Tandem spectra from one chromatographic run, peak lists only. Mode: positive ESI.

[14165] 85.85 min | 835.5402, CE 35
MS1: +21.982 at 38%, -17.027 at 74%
314.336 (rel. 0.28),
335.264 (rel. 0.14),
336.189 (rel. 0.13),
452.411 (rel. 0.08),
487.253 (rel. 0.06),
507.322 (rel. 0.09),
539.294 (rel. 0.12),
540.411 (rel. 0.17),
561.356 (rel. 0.11),
573.612 (rel. 0.20),
574.642 (rel. 0.52),
591.391 (rel. 0.25),
592.354 (rel. 0.30),
746.237 (rel. 0.15),
764.428 (rel. 0.21),
782.530 (rel. 0.06),
800.365 (rel. 0.19),
818.254 (rel. 1.00)

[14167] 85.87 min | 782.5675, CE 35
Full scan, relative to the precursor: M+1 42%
383.307 (rel. 0.02),
443.390 (rel. 0.05),
502.377 (rel. 1.00),
520.397 (rel. 0.53),
587.066 (rel. 0.05),
599.391 (rel. 0.11),
620.474 (rel. 0.04),
641.501 (rel. 0.02),
685.119 (rel. 0.02),
763.255 (rel. 0.02)

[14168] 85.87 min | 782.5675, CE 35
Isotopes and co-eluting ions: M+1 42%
414.177 (rel. 0.06),
449.108 (rel. 0.04),
502.441 (rel. 1.00),
503.379 (rel. 0.39),
520.386 (rel. 0.81),
521.584 (rel. 0.14),
557.913 (rel. 0.03),
573.602 (rel. 0.06),
597.672 (rel. 0.03),
599.558 (rel. 0.17),
653.061 (rel. 0.03),
669.383 (rel. 0.05),
693.675 (rel. 0.04),
706.521 (rel. 0.16),
713.381 (rel. 0.04),
741.246 (rel. 0.05)

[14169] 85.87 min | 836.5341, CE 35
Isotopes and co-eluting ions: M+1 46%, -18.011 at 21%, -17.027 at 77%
313.216 (rel. 0.22),
335.367 (rel. 0.16),
336.320 (rel. 0.10),
352.946 (rel. 0.05),
468.247 (rel. 0.05),
541.387 (rel. 0.10),
542.379 (rel. 0.11),
564.277 (rel. 0.22),
573.673 (rel. 0.20),
574.608 (rel. 0.47),
591.536 (rel. 0.27),
592.445 (rel. 0.42),
616.592 (rel. 0.06),
666.507 (rel. 0.05),
784.653 (rel. 0.06),
802.505 (rel. 0.31),
819.638 (rel. 0.13),
820.283 (rel. 1.00)

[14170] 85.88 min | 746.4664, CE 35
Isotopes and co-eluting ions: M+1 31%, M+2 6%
292.138 (rel. 0.27),
377.265 (rel. 0.29),
439.136 (rel. 0.12),
446.977 (rel. 0.11),
487.208 (rel. 0.30),
517.216 (rel. 1.00),
535.041 (rel. 0.12),
558.669 (rel. 0.26),
584.568 (rel. 0.15),
591.527 (rel. 0.13),
605.608 (rel. 0.20),
660.955 (rel. 0.18),
699.953 (rel. 0.18),
705.192 (rel. 0.15),
709.373 (rel. 0.16),
727.507 (rel. 0.11),
728.417 (rel. 0.33),
729.115 (rel. 0.15)

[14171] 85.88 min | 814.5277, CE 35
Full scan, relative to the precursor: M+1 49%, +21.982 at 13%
434.269 (rel. 0.19),
440.224 (rel. 0.13),
464.325 (rel. 0.20),
466.970 (rel. 0.17),
468.920 (rel. 0.24),
479.275 (rel. 0.15),
505.282 (rel. 0.35),
543.387 (rel. 0.08),
584.586 (rel. 0.25),
608.827 (rel. 0.21),
641.745 (rel. 0.08),
652.074 (rel. 1.00),
668.092 (rel. 0.21),
674.620 (rel. 0.13),
679.528 (rel. 0.11),
726.786 (rel. 0.18),
742.215 (rel. 0.23),
743.493 (rel. 0.09)

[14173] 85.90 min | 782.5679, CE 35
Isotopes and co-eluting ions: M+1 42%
443.383 (rel. 0.14),
471.204 (rel. 0.04),
502.509 (rel. 1.00),
516.499 (rel. 0.07),
520.309 (rel. 0.76),
571.478 (rel. 0.05),
599.483 (rel. 0.08),
607.486 (rel. 0.11),
670.535 (rel. 0.03),
721.257 (rel. 0.07)

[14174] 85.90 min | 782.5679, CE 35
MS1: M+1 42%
337.174 (rel. 0.07),
373.005 (rel. 0.10),
416.189 (rel. 0.16),
454.686 (rel. 0.08),
502.343 (rel. 1.00),
503.445 (rel. 0.53),
520.298 (rel. 0.78),
521.435 (rel. 0.65),
522.813 (rel. 0.11),
599.738 (rel. 0.04),
614.469 (rel. 0.04),
721.101 (rel. 0.06),
765.329 (rel. 0.03)

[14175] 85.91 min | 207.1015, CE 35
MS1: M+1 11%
132.954 (rel. 0.01),
147.119 (rel. 0.03),
151.091 (rel. 0.07),
175.017 (rel. 0.14),
176.026 (rel. 1.00),
177.054 (rel. 0.14),
179.048 (rel. 0.08),
189.026 (rel. 0.02),
192.094 (rel. 0.15)

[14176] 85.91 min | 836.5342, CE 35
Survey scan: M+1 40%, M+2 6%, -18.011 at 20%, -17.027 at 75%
261.271 (rel. 0.06),
313.302 (rel. 0.39),
314.359 (rel. 0.24),
335.392 (rel. 0.15),
336.311 (rel. 0.18),
541.264 (rel. 0.10),
542.235 (rel. 0.23),
563.268 (rel. 0.17),
564.306 (rel. 0.18),
573.699 (rel. 0.15),
574.591 (rel. 0.58),
591.135 (rel. 0.12),
592.292 (rel. 0.58),
748.601 (rel. 0.09),
784.488 (rel. 0.08),
802.468 (rel. 0.30),
819.609 (rel. 0.19),
820.331 (rel. 1.00)

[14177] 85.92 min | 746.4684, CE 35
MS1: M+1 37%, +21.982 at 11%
264.710 (rel. 0.39),
313.080 (rel. 0.13),
351.010 (rel. 0.11),
359.967 (rel. 0.20),
392.772 (rel. 0.22),
395.279 (rel. 0.13),
445.436 (rel. 0.31),
474.689 (rel. 0.26),
517.289 (rel. 1.00),
541.346 (rel. 0.15),
583.362 (rel. 0.15),
659.443 (rel. 0.19),
678.540 (rel. 0.23),
703.521 (rel. 0.20),
717.767 (rel. 0.31),
727.530 (rel. 0.32),
728.304 (rel. 0.48),
729.714 (rel. 0.47)

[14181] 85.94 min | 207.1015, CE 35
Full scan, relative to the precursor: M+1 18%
133.066 (rel. 0.01),
147.003 (rel. 0.02),
151.070 (rel. 0.06),
175.002 (rel. 0.14),
176.056 (rel. 1.00),
177.084 (rel. 0.16),
179.105 (rel. 0.08),
189.097 (rel. 0.02),
192.101 (rel. 0.16)

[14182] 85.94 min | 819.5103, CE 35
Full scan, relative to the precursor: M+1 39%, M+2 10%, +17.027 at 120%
313.278 (rel. 0.13),
314.331 (rel. 0.08),
335.315 (rel. 0.07),
491.241 (rel. 0.14),
492.340 (rel. 0.17),
541.257 (rel. 0.06),
542.378 (rel. 0.13),
564.227 (rel. 0.15),
570.353 (rel. 0.08),
574.644 (rel. 0.19),
591.536 (rel. 0.20),
592.556 (rel. 0.76),
637.278 (rel. 0.09),
730.484 (rel. 0.06),
748.274 (rel. 0.06),
761.409 (rel. 1.00),
784.526 (rel. 0.06),
802.505 (rel. 0.45)

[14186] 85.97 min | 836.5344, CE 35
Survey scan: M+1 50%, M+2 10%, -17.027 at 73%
261.225 (rel. 0.10),
313.293 (rel. 0.52),
317.356 (rel. 0.04),
331.231 (rel. 0.04),
335.382 (rel. 0.36),
337.248 (rel. 0.05),
539.272 (rel. 0.08),
541.119 (rel. 0.37),
562.920 (rel. 0.11),
563.522 (rel. 0.20),
573.376 (rel. 0.78),
575.543 (rel. 0.08),
591.346 (rel. 0.67),
747.455 (rel. 0.13),
783.368 (rel. 0.21),
801.481 (rel. 0.46),
818.715 (rel. 0.14),
819.406 (rel. 1.00)

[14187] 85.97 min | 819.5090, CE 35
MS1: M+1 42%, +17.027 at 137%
313.363 (rel. 0.11),
314.267 (rel. 0.05),
336.359 (rel. 0.07),
491.175 (rel. 0.21),
492.370 (rel. 0.17),
541.184 (rel. 0.04),
542.269 (rel. 0.17),
564.319 (rel. 0.07),
569.488 (rel. 0.17),
570.425 (rel. 0.13),
574.506 (rel. 0.23),
591.621 (rel. 0.16),
592.494 (rel. 0.59),
637.111 (rel. 0.11),
761.412 (rel. 1.00),
766.684 (rel. 0.08),
784.346 (rel. 0.15),
802.454 (rel. 0.29)

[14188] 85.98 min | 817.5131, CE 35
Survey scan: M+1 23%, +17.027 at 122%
261.149 (rel. 0.04),
279.262 (rel. 0.04),
287.177 (rel. 0.05),
313.284 (rel. 0.33),
353.389 (rel. 0.07),
369.278 (rel. 0.04),
432.988 (rel. 0.05),
469.118 (rel. 0.04),
539.310 (rel. 0.25),
561.242 (rel. 0.12),
571.314 (rel. 0.07),
573.368 (rel. 0.25),
591.311 (rel. 1.00),
605.680 (rel. 0.04),
745.449 (rel. 0.13),
763.657 (rel. 0.08),
781.586 (rel. 0.08),
799.263 (rel. 0.49)

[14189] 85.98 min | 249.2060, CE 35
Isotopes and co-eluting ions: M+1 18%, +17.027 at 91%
100.851 (rel. 0.03),
104.959 (rel. 0.48),
106.039 (rel. 0.16),
114.954 (rel. 0.19),
116.923 (rel. 0.08),
122.004 (rel. 1.00),
122.978 (rel. 0.43),
132.970 (rel. 0.02),
172.954 (rel. 0.65),
175.073 (rel. 0.03),
189.073 (rel. 0.02),
193.113 (rel. 0.02),
203.250 (rel. 0.01),
230.995 (rel. 0.10),
233.961 (rel. 0.01)

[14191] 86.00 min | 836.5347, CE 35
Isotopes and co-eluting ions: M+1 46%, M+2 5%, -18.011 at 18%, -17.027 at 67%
261.237 (rel. 0.06),
313.274 (rel. 0.62),
317.308 (rel. 0.06),
335.326 (rel. 0.34),
353.273 (rel. 0.06),
467.248 (rel. 0.05),
509.266 (rel. 0.04),
517.617 (rel. 0.05),
541.280 (rel. 0.28),
563.278 (rel. 0.31),
573.481 (rel. 0.78),
575.525 (rel. 0.06),
591.369 (rel. 0.68),
747.166 (rel. 0.08),
765.523 (rel. 0.08),
783.421 (rel. 0.12),
801.298 (rel. 0.34),
819.177 (rel. 1.00)

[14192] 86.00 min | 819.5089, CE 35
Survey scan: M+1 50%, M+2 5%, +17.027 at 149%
261.196 (rel. 0.12),
313.342 (rel. 0.27),
317.269 (rel. 0.05),
335.218 (rel. 0.22),
351.213 (rel. 0.06),
491.330 (rel. 0.57),
541.368 (rel. 0.24),
563.315 (rel. 0.21),
569.447 (rel. 0.37),
573.447 (rel. 0.37),
591.368 (rel. 1.00),
593.422 (rel. 0.05),
615.588 (rel. 0.06),
747.401 (rel. 0.16),
749.583 (rel. 0.06),
765.417 (rel. 0.08),
783.456 (rel. 0.12),
801.488 (rel. 0.67)

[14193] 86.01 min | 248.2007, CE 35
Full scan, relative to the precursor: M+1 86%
104.933 (rel. 0.45),
121.967 (rel. 1.00)

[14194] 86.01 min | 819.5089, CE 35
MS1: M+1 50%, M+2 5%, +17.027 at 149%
313.232 (rel. 0.14),
314.292 (rel. 0.18),
335.374 (rel. 0.10),
491.335 (rel. 0.25),
492.358 (rel. 0.12),
542.406 (rel. 0.06),
564.471 (rel. 0.11),
570.466 (rel. 0.15),
573.821 (rel. 0.08),
574.591 (rel. 0.16),
591.355 (rel. 0.11),
592.332 (rel. 0.63),
658.188 (rel. 0.05),
748.451 (rel. 0.08),
761.308 (rel. 1.00),
766.558 (rel. 0.06),
784.318 (rel. 0.12),
802.331 (rel. 0.33)

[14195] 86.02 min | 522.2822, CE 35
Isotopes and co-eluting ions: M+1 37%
337.302 (rel. 1.00),
350.251 (rel. 0.01),
424.390 (rel. 0.02),
504.253 (rel. 0.12)

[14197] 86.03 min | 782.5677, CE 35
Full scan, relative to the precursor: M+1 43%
273.148 (rel. 0.11),
309.290 (rel. 0.12),
366.269 (rel. 0.06),
391.151 (rel. 0.06),
409.190 (rel. 0.13),
432.338 (rel. 0.06),
502.353 (rel. 0.21),
503.374 (rel. 0.73),
504.431 (rel. 0.10),
520.228 (rel. 0.34),
521.318 (rel. 0.48),
522.425 (rel. 0.13),
604.304 (rel. 0.05),
622.372 (rel. 1.00),
643.635 (rel. 0.71),
721.552 (rel. 0.05),
750.081 (rel. 0.12),
766.717 (rel. 0.08)

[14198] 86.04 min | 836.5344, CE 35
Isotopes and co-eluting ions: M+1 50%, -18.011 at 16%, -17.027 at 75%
261.204 (rel. 0.09),
313.335 (rel. 0.73),
317.367 (rel. 0.12),
335.338 (rel. 0.40),
337.309 (rel. 0.06),
539.146 (rel. 0.07),
541.318 (rel. 0.37),
563.244 (rel. 0.32),
573.509 (rel. 1.00),
575.627 (rel. 0.06),
591.262 (rel. 0.89),
593.335 (rel. 0.08),
747.157 (rel. 0.08),
765.269 (rel. 0.12),
783.401 (rel. 0.15),
801.423 (rel. 0.61),
818.817 (rel. 0.31),
819.435 (rel. 0.92)

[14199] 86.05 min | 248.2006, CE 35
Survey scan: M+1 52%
104.938 (rel. 0.50),
121.977 (rel. 1.00)

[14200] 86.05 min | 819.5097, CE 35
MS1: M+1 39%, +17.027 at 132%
261.236 (rel. 0.09),
335.213 (rel. 0.09),
351.382 (rel. 0.05),
353.229 (rel. 0.05),
435.222 (rel. 0.06),
491.365 (rel. 0.53),
499.687 (rel. 0.04),
541.336 (rel. 0.24),
563.366 (rel. 0.21),
569.370 (rel. 0.32),
573.506 (rel. 0.26),
591.408 (rel. 1.00),
593.527 (rel. 0.05),
615.576 (rel. 0.04),
747.487 (rel. 0.09),
765.424 (rel. 0.11),
783.577 (rel. 0.12),
801.323 (rel. 0.57)

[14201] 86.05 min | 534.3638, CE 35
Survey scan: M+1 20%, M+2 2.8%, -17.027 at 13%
169.141 (rel. 0.15),
204.092 (rel. 0.28),
214.074 (rel. 0.20),
224.255 (rel. 0.18),
296.320 (rel. 0.29),
297.330 (rel. 0.23),
301.237 (rel. 0.17),
372.736 (rel. 0.15),
408.394 (rel. 0.17),
430.260 (rel. 0.15),
463.733 (rel. 0.24),
475.503 (rel. 0.22),
476.474 (rel. 0.60),
478.353 (rel. 0.16),
489.321 (rel. 0.20),
503.588 (rel. 0.26),
506.101 (rel. 0.31),
516.479 (rel. 1.00)

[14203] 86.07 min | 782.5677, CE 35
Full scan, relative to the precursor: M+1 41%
310.019 (rel. 0.08),
318.911 (rel. 0.10),
331.375 (rel. 0.07),
373.074 (rel. 0.06),
387.350 (rel. 0.14),
502.370 (rel. 0.21),
503.614 (rel. 0.12),
520.471 (rel. 0.11),
521.456 (rel. 0.19),
522.498 (rel. 0.06),
536.496 (rel. 0.08),
601.750 (rel. 0.09),
604.336 (rel. 0.16),
622.450 (rel. 1.00),
643.605 (rel. 0.64),
660.250 (rel. 0.08),
766.251 (rel. 0.06),
766.896 (rel. 0.12)

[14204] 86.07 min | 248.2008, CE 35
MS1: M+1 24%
104.973 (rel. 0.45),
121.967 (rel. 1.00)

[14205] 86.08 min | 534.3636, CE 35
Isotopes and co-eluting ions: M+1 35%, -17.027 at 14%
184.005 (rel. 0.08),
210.232 (rel. 0.18),
222.770 (rel. 0.22),
251.026 (rel. 0.20),
262.126 (rel. 0.11),
358.403 (rel. 0.29),
359.741 (rel. 0.22),
372.091 (rel. 0.08),
380.258 (rel. 0.10),
383.195 (rel. 0.08),
420.495 (rel. 0.20),
434.518 (rel. 0.10),
471.284 (rel. 0.11),
487.409 (rel. 0.12),
495.334 (rel. 0.14),
498.743 (rel. 0.22),
516.455 (rel. 1.00),
517.207 (rel. 0.52)

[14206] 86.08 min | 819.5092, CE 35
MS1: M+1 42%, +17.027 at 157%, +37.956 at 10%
313.332 (rel. 0.29),
317.309 (rel. 0.05),
335.281 (rel. 0.18),
351.337 (rel. 0.06),
491.394 (rel. 0.65),
541.243 (rel. 0.17),
563.293 (rel. 0.23),
569.385 (rel. 0.35),
570.325 (rel. 0.06),
573.458 (rel. 0.24),
590.745 (rel. 0.13),
591.463 (rel. 1.00),
615.516 (rel. 0.05),
747.326 (rel. 0.07),
765.375 (rel. 0.11),
783.200 (rel. 0.08),
783.819 (rel. 0.05),
801.381 (rel. 0.56)

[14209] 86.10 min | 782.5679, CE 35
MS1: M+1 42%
319.320 (rel. 0.12),
476.837 (rel. 0.06),
502.479 (rel. 0.22),
503.439 (rel. 0.40),
504.396 (rel. 0.29),
520.291 (rel. 0.51),
521.313 (rel. 0.32),
522.323 (rel. 0.42),
575.327 (rel. 0.10),
601.370 (rel. 0.28),
604.273 (rel. 0.24),
622.437 (rel. 1.00),
638.478 (rel. 0.08),
643.567 (rel. 0.17),
710.168 (rel. 0.07),
748.643 (rel. 0.07),
765.705 (rel. 0.08),
766.396 (rel. 0.10)

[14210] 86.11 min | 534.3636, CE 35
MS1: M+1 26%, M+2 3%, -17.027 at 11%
191.150 (rel. 0.18),
213.991 (rel. 0.15),
270.119 (rel. 0.16),
275.994 (rel. 0.25),
310.293 (rel. 0.18),
363.963 (rel. 0.14),
394.661 (rel. 0.22),
424.276 (rel. 0.12),
436.383 (rel. 0.13),
439.277 (rel. 0.15),
470.281 (rel. 0.27),
473.312 (rel. 1.00),
486.568 (rel. 0.21),
488.399 (rel. 0.26),
489.102 (rel. 0.24),
504.827 (rel. 0.28),
516.431 (rel. 0.78),
517.425 (rel. 0.53)

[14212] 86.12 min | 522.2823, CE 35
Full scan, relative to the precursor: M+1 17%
337.269 (rel. 1.00),
350.411 (rel. 0.02),
424.186 (rel. 0.02),
503.708 (rel. 0.04),
504.336 (rel. 0.09)

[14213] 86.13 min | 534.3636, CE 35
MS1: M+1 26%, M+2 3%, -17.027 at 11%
277.242 (rel. 0.12),
282.282 (rel. 0.21),
287.037 (rel. 0.14),
296.784 (rel. 0.09),
306.991 (rel. 0.14),
323.389 (rel. 0.08),
331.298 (rel. 0.08),
373.391 (rel. 0.12),
395.276 (rel. 0.14),
438.281 (rel. 0.08),
453.699 (rel. 0.19),
464.719 (rel. 0.18),
466.397 (rel. 0.10),
475.320 (rel. 0.22),
477.216 (rel. 0.11),
491.376 (rel. 0.14),
499.352 (rel. 0.11),
517.266 (rel. 1.00)

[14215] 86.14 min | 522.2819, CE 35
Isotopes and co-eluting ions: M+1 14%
337.298 (rel. 1.00),
463.968 (rel. 0.01),
503.351 (rel. 0.03),
504.320 (rel. 0.11)

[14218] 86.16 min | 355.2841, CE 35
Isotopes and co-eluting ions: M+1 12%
120.839 (rel. 0.04),
149.107 (rel. 0.15),
164.903 (rel. 0.09),
169.056 (rel. 0.05),
185.189 (rel. 0.06),
188.906 (rel. 0.03),
225.088 (rel. 0.04),
245.169 (rel. 0.27),
257.142 (rel. 0.14),
263.236 (rel. 0.35),
266.946 (rel. 0.23),
281.273 (rel. 0.05),
299.161 (rel. 0.06),
309.078 (rel. 0.08),
319.217 (rel. 0.03),
326.381 (rel. 0.36),
337.191 (rel. 1.00),
353.272 (rel. 0.04)

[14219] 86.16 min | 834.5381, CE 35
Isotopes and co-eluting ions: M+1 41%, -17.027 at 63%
243.176 (rel. 0.06),
313.285 (rel. 0.48),
317.342 (rel. 0.10),
335.316 (rel. 0.34),
465.076 (rel. 0.05),
499.445 (rel. 0.06),
539.402 (rel. 0.37),
561.264 (rel. 0.37),
573.547 (rel. 1.00),
591.318 (rel. 0.77),
608.199 (rel. 0.09),
681.679 (rel. 0.05),
745.023 (rel. 0.06),
763.370 (rel. 0.06),
781.318 (rel. 0.11),
799.513 (rel. 0.51),
816.577 (rel. 0.19),
817.353 (rel. 0.72)

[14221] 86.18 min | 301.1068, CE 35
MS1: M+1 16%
233.012 (rel. 1.00)

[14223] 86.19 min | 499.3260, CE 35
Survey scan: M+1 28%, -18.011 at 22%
245.269 (rel. 0.08),
261.194 (rel. 0.04),
303.194 (rel. 0.05),
305.345 (rel. 0.05),
315.212 (rel. 0.05),
317.339 (rel. 0.09),
319.316 (rel. 0.07),
337.300 (rel. 1.00),
353.239 (rel. 0.15),
365.379 (rel. 0.06),
371.280 (rel. 0.13),
389.260 (rel. 0.08),
407.192 (rel. 0.08),
427.444 (rel. 0.06),
445.419 (rel. 0.35),
463.345 (rel. 0.36),
480.665 (rel. 0.10),
481.372 (rel. 0.34)

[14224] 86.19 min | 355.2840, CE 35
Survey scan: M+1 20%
149.028 (rel. 0.18),
157.042 (rel. 0.04),
161.191 (rel. 0.04),
164.962 (rel. 0.04),
175.110 (rel. 0.04),
179.109 (rel. 0.04),
245.272 (rel. 0.19),
257.265 (rel. 0.06),
267.172 (rel. 0.15),
273.164 (rel. 0.04),
281.136 (rel. 0.06),
285.141 (rel. 0.04),
313.226 (rel. 0.05),
314.175 (rel. 0.15),
319.314 (rel. 0.07),
326.372 (rel. 0.20),
332.142 (rel. 0.08),
337.247 (rel. 1.00)

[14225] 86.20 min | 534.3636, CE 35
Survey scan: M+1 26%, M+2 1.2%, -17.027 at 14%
257.114 (rel. 0.16),
263.259 (rel. 0.40),
285.262 (rel. 0.29),
287.018 (rel. 0.25),
296.292 (rel. 0.55),
310.746 (rel. 0.24),
312.922 (rel. 0.47),
355.667 (rel. 0.24),
371.191 (rel. 0.31),
407.305 (rel. 0.16),
419.228 (rel. 0.21),
435.467 (rel. 0.15),
449.225 (rel. 0.22),
464.673 (rel. 0.28),
473.446 (rel. 0.24),
475.455 (rel. 0.30),
477.312 (rel. 0.21),
517.507 (rel. 1.00)

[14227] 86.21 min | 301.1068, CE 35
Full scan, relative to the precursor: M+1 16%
233.000 (rel. 1.00)

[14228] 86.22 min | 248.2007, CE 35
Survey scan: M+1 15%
104.971 (rel. 0.51),
106.053 (rel. 0.27),
121.945 (rel. 1.00),
122.973 (rel. 0.64)

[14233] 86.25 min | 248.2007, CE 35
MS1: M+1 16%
104.996 (rel. 0.50),
106.056 (rel. 0.27),
121.965 (rel. 1.00),
122.984 (rel. 0.62)

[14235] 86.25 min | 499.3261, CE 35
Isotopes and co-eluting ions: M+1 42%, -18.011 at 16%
161.158 (rel. 0.05),
245.132 (rel. 0.11),
263.185 (rel. 0.18),
291.177 (rel. 0.04),
303.198 (rel. 0.04),
305.227 (rel. 0.09),
325.351 (rel. 0.05),
329.393 (rel. 0.05),
335.254 (rel. 0.07),
337.282 (rel. 1.00),
353.236 (rel. 0.21),
365.316 (rel. 0.05),
371.368 (rel. 0.19),
407.211 (rel. 0.13),
427.324 (rel. 0.06),
445.423 (rel. 0.34),
463.313 (rel. 0.28),
481.187 (rel. 0.39)

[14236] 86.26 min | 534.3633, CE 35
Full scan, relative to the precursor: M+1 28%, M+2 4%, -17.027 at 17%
194.898 (rel. 0.33),
269.051 (rel. 0.30),
296.336 (rel. 0.51),
297.173 (rel. 0.19),
354.350 (rel. 0.23),
363.126 (rel. 0.24),
384.727 (rel. 0.30),
433.459 (rel. 0.44),
445.690 (rel. 0.31),
461.232 (rel. 0.27),
475.390 (rel. 0.50),
477.385 (rel. 0.33),
479.257 (rel. 0.24),
489.283 (rel. 0.41),
491.463 (rel. 0.34),
517.394 (rel. 1.00),
518.333 (rel. 0.20),
519.331 (rel. 0.18)

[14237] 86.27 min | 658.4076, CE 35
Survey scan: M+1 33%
237.149 (rel. 0.03),
263.165 (rel. 0.01),
306.321 (rel. 0.11),
337.234 (rel. 0.17),
365.334 (rel. 0.01),
378.220 (rel. 0.02),
431.419 (rel. 0.05),
517.370 (rel. 1.00),
560.633 (rel. 0.01),
615.312 (rel. 0.13),
640.477 (rel. 0.56)

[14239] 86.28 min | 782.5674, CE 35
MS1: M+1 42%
441.322 (rel. 0.09),
449.132 (rel. 0.09),
475.103 (rel. 0.08),
494.954 (rel. 0.07),
502.443 (rel. 1.00),
520.365 (rel. 0.65),
621.643 (rel. 0.06),
722.553 (rel. 0.11),
733.811 (rel. 0.04)

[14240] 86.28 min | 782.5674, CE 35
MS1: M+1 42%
319.386 (rel. 0.02),
477.100 (rel. 0.02),
502.504 (rel. 1.00),
503.417 (rel. 0.20),
520.467 (rel. 0.74),
521.369 (rel. 0.20),
527.329 (rel. 0.02),
530.113 (rel. 0.06),
541.551 (rel. 0.03),
575.211 (rel. 0.01),
599.185 (rel. 0.02),
600.555 (rel. 0.01),
642.660 (rel. 0.02),
723.497 (rel. 0.01),
725.233 (rel. 0.02)

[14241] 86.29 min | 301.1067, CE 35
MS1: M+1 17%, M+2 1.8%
144.005 (rel. 0.01),
233.079 (rel. 0.43),
234.028 (rel. 1.00),
284.338 (rel. 0.01)

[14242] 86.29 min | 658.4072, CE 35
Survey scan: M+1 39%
237.222 (rel. 0.01),
306.347 (rel. 0.08),
335.213 (rel. 0.02),
337.347 (rel. 0.21),
365.243 (rel. 0.03),
378.286 (rel. 0.01),
396.203 (rel. 0.01),
431.378 (rel. 0.06),
517.375 (rel. 1.00),
560.496 (rel. 0.03),
615.235 (rel. 0.12),
640.474 (rel. 0.57),
641.178 (rel. 0.01)

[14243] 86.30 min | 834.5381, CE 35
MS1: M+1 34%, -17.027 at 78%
261.270 (rel. 0.07),
313.317 (rel. 0.89),
335.350 (rel. 0.54),
465.202 (rel. 0.10),
539.282 (rel. 0.39),
561.413 (rel. 0.23),
573.520 (rel. 1.00),
579.131 (rel. 0.07),
591.204 (rel. 0.84),
591.825 (rel. 0.11),
633.776 (rel. 0.06),
745.359 (rel. 0.19),
763.477 (rel. 0.06),
781.442 (rel. 0.23),
799.162 (rel. 0.30),
799.768 (rel. 0.09),
816.562 (rel. 0.17),
817.326 (rel. 0.84)

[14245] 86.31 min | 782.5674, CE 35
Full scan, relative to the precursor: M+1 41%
357.039 (rel. 0.04),
502.373 (rel. 1.00),
520.439 (rel. 0.62),
599.587 (rel. 0.06),
608.350 (rel. 0.05),
649.603 (rel. 0.11),
722.775 (rel. 0.04),
764.342 (rel. 0.07)

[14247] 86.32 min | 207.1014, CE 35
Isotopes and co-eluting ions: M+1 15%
133.064 (rel. 0.01),
147.137 (rel. 0.02),
151.061 (rel. 0.06),
175.196 (rel. 0.18),
176.053 (rel. 1.00),
177.029 (rel. 0.15),
179.010 (rel. 0.08),
188.975 (rel. 0.01),
191.992 (rel. 0.17)

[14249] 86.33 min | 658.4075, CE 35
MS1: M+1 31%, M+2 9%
306.362 (rel. 0.11),
337.314 (rel. 0.14),
365.435 (rel. 0.01),
378.263 (rel. 0.01),
431.299 (rel. 0.06),
517.339 (rel. 1.00),
560.598 (rel. 0.02),
615.328 (rel. 0.13),
640.461 (rel. 0.53)

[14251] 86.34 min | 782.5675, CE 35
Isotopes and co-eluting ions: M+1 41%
445.945 (rel. 0.03),
502.484 (rel. 1.00),
520.431 (rel. 0.75),
583.216 (rel. 0.04),
599.509 (rel. 0.14),
620.611 (rel. 0.02)

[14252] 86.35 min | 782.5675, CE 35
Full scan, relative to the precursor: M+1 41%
262.963 (rel. 0.04),
341.199 (rel. 0.02),
446.129 (rel. 0.04),
502.378 (rel. 1.00),
503.457 (rel. 0.35),
520.337 (rel. 0.85),
521.350 (rel. 0.43),
599.682 (rel. 0.05),
620.559 (rel. 0.13),
651.250 (rel. 0.05)

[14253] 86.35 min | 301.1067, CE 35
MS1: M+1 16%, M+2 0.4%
233.119 (rel. 0.48),
234.014 (rel. 1.00),
284.343 (rel. 0.01)

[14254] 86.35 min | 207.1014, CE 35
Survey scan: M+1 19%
133.000 (rel. 0.02),
147.009 (rel. 0.03),
151.060 (rel. 0.06),
176.028 (rel. 1.00),
177.104 (rel. 0.16),
179.056 (rel. 0.08),
189.077 (rel. 0.01),
192.013 (rel. 0.18)

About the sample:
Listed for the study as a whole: Petroselinum crispum, blank sample
Mass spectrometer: LTQ-FT (Thermo Fisher Scientific)
Run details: organism: Petroselinum crispum; cultivar: Paramount; tissue: shoot
Data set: LC-MS analysis of parsley
